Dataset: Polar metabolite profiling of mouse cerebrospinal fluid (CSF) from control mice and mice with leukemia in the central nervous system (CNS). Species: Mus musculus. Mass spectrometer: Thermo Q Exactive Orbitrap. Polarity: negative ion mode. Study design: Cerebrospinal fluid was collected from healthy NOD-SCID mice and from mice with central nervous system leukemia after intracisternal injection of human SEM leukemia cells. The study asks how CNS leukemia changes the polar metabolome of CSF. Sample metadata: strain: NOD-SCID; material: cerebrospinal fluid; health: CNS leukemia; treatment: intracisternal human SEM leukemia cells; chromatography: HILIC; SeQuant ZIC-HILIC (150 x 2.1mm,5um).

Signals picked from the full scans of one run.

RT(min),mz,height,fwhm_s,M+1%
7.74,374.079,2.1e6,24,-
7.74,170.046,1.1e6,57,-
7.74,292.067,9.5e5,11,-
7.74,578.056,9.0e5,27,49
7.74,306.053,4.9e5,12,-
7.74,147.057,4.3e5,11,-
7.74,397.042,4.3e5,13,-
7.77,105.007,7.5e5,21,-
7.77,105.031,7.3e5,6,-
7.77,254.001,5.4e5,6,-
7.77,476.086,5.4e5,8,-
7.77,193.055,5.0e5,8,-
7.77,231.062,4.7e5,21,-
7.77,212.056,4.3e5,11,-
7.80,219.119,7.9e5,25,-
7.80,101.005,6.1e5,21,-
7.80,118.999,5.2e5,6,-
7.80,258.062,5.1e5,8,-
7.80,181.014,4.6e5,11,-
7.80,116.072,4.5e5,10,-
7.82,131.016,1.6e6,29,-
7.82,151.996,5.4e5,6,-
7.82,228.051,4.9e5,11,-
7.85,233.030,5.2e6,22,15
7.85,186.041,1.5e6,29,-
7.85,193.072,6.9e5,37,-
7.85,296.013,5.9e5,13,-
7.85,164.035,5.0e5,10,-
7.85,276.025,4.6e5,11,-
7.85,307.037,4.4e5,21,-
7.87,586.993,1.0e6,20,-
7.87,345.064,7.4e5,15,-
7.87,296.062,7.1e5,19,-
7.87,391.034,6.6e5,15,-
7.87,425.058,6.2e5,17,-
7.87,254.001,4.7e5,4,-
7.90,304.036,4.1e6,25,-
7.90,306.064,4.0e6,19,-
7.90,274.038,2.3e6,25,-
7.90,347.043,2.2e6,18,-
7.90,297.009,1.6e6,21,-
7.90,272.089,1.3e6,35,-
7.90,294.083,1.2e6,23,-
7.90,118.015,1.1e6,35,-
7.90,330.980,9.7e5,18,-
7.90,219.017,9.1e5,8,-
7.90,290.033,7.8e5,21,-
7.90,107.999,6.9e5,59,-
7.90,222.040,5.6e5,10,-
7.90,485.127,5.3e5,14,-
7.90,357.095,5.1e5,8,-
7.90,244.046,4.5e5,8,-
7.93,408.096,9.2e5,13,-
7.93,426.035,6.4e5,13,-
7.93,527.089,6.3e5,15,-
7.93,190.026,5.5e5,6,-
7.93,218.067,5.3e5,16,-
7.93,318.064,5.1e5,13,-
7.93,254.999,4.8e5,6,-
7.93,161.046,4.7e5,8,-
7.95,328.036,1.3e6,16,-
7.95,275.022,4.0e6,23,-
7.95,105.024,3.2e6,22,-
7.95,80.965,2.2e6,59,-
7.95,403.061,2.1e6,21,-
7.95,319.047,2.0e6,21,-
7.95,331.048,1.4e6,16,-
7.95,105.025,1.4e6,30,-
7.95,260.058,1.2e6,12,-
7.95,232.051,1.2e6,20,-
7.95,689.028,1.2e6,13,-
7.95,226.018,1.1e6,5,-
7.95,391.070,9.8e5,15,-
7.95,122.976,7.9e5,19,-
7.95,208.993,7.2e5,32,-
7.95,350.073,7.0e5,19,-
7.95,195.030,6.9e5,8,-
7.95,95.980,6.2e5,10,-
7.95,197.003,5.7e5,11,-
7.95,169.014,5.6e5,10,-
7.95,273.025,5.6e5,22,-
7.95,346.047,5.6e5,16,-
7.95,628.001,5.1e5,14,-
7.95,376.059,5.1e5,6,-
7.95,449.058,4.9e5,14,-
7.95,390.076,4.6e5,21,-
7.95,241.036,4.6e5,8,-
7.97,481.101,1.5e6,13,20
7.97,419.064,9.7e5,20,-
7.97,423.096,7.0e5,11,-
7.97,273.041,5.5e5,24,-
7.97,398.058,4.6e5,12,-
7.98,303.052,3.8e6,13,-
7.98,131.018,2.7e6,25,-
7.98,202.036,2.6e6,19,-
7.98,218.031,2.0e6,24,-
7.98,293.034,1.9e6,14,-
7.98,292.074,1.6e6,11,-
7.98,276.053,1.6e6,14,-
7.98,492.082,1.4e6,12,26
7.98,232.064,1.4e6,15,21
7.98,449.075,1.4e6,27,-
7.98,232.046,1.3e6,7,-
7.98,361.078,1.2e6,25,-
7.98,377.073,1.2e6,14,29
7.98,132.019,1.1e6,24,-
7.98,269.030,1.0e6,24,-
7.98,322.059,1.0e6,13,-
7.98,278.069,9.9e5,10,-
7.98,274.026,9.7e5,23,-
7.98,551.089,9.4e5,12,-
7.98,371.044,8.7e5,13,-
7.98,98.025,8.6e5,43,-
7.98,524.035,7.3e5,11,-
7.98,393.068,7.2e5,14,-
7.98,517.064,7.1e5,16,-
7.98,105.026,7.0e5,21,-
7.98,491.085,6.9e5,16,-
7.98,493.100,6.8e5,14,-
7.98,332.062,6.5e5,10,-
7.98,291.000,6.4e5,19,-
7.98,378.086,6.1e5,13,-
7.98,275.057,5.9e5,10,-
7.98,464.087,5.8e5,17,16
7.98,292.036,5.4e5,14,-
7.98,137.025,5.4e5,13,-
7.98,289.037,5.4e5,6,-
7.98,112.040,5.3e5,10,-
7.98,251.041,5.3e5,5,-
7.98,173.046,5.1e5,6,-
7.98,416.065,4.7e5,8,-
7.98,380.092,4.7e5,10,-
7.98,448.078,4.6e5,17,-
7.98,422.075,4.6e5,8,-
7.98,382.083,4.4e5,17,-
7.98,252.051,4.3e5,13,-
8.01,626.998,2.1e6,15,-
8.01,127.999,1.8e6,54,-
8.01,348.075,8.8e5,13,-
8.01,221.030,8.6e5,14,-
8.01,415.033,7.1e5,9,-
8.01,175.025,6.3e5,17,-
8.01,337.078,6.1e5,12,-
8.01,430.044,5.7e5,8,-
8.01,376.070,5.3e5,16,-
8.01,164.057,5.1e5,16,-
8.01,625.951,5.1e5,14,-
8.01,387.105,5.0e5,25,-
8.01,509.078,4.8e5,13,-
8.01,130.019,4.7e5,6,-
8.01,370.100,4.3e5,6,-
8.01,263.022,4.3e5,6,-
8.03,437.075,4.4e6,14,14
8.03,381.079,3.3e6,19,-
8.03,436.079,1.2e6,12,-
8.03,246.030,6.3e5,10,-
8.03,204.051,4.2e6,33,-
8.03,206.031,3.5e6,35,-
8.03,189.052,2.2e6,43,-
8.03,359.044,1.6e6,8,-
8.03,323.079,1.6e6,7,-
8.03,262.057,1.5e6,29,-
8.03,349.059,1.4e6,11,-
8.03,359.063,1.4e6,24,-
8.03,405.085,1.2e6,14,-
8.03,170.010,1.1e6,22,-
8.03,294.072,1.1e6,13,-
8.03,251.997,1.1e6,13,-
8.03,323.043,1.1e6,11,-
8.03,102.020,1.1e6,25,-
8.03,287.022,1.0e6,7,-
8.03,261.043,9.6e5,27,-
8.03,422.004,9.4e5,13,-
8.03,321.064,8.4e5,13,-
8.03,458.903,7.7e5,37,-
8.03,317.033,7.4e5,11,-
8.03,283.013,6.9e5,8,-
8.03,74.025,6.8e5,16,-
8.03,224.002,6.3e5,12,-
8.03,205.036,5.3e5,27,-
8.03,100.988,5.1e5,11,-
8.03,306.083,5.1e5,5,-
8.03,272.041,4.7e5,8,-
8.03,414.049,4.7e5,10,-
8.03,315.053,4.7e5,8,-
8.03,511.111,4.6e5,10,-
8.03,183.041,4.4e5,10,-
8.05,334.058,3.6e6,10,-
8.05,333.063,1.2e6,11,-
8.05,404.064,6.2e5,14,-
8.05,467.086,5.5e5,10,-
8.06,233.047,4.9e6,29,9
8.06,336.075,3.8e6,8,-
8.06,389.074,3.0e6,16,-
8.06,247.027,2.7e6,10,-
8.06,325.998,2.6e6,14,18
8.06,278.057,2.0e6,6,-
8.06,377.054,1.9e6,13,-
8.06,270.008,1.4e6,16,-
8.06,350.054,1.4e6,8,-
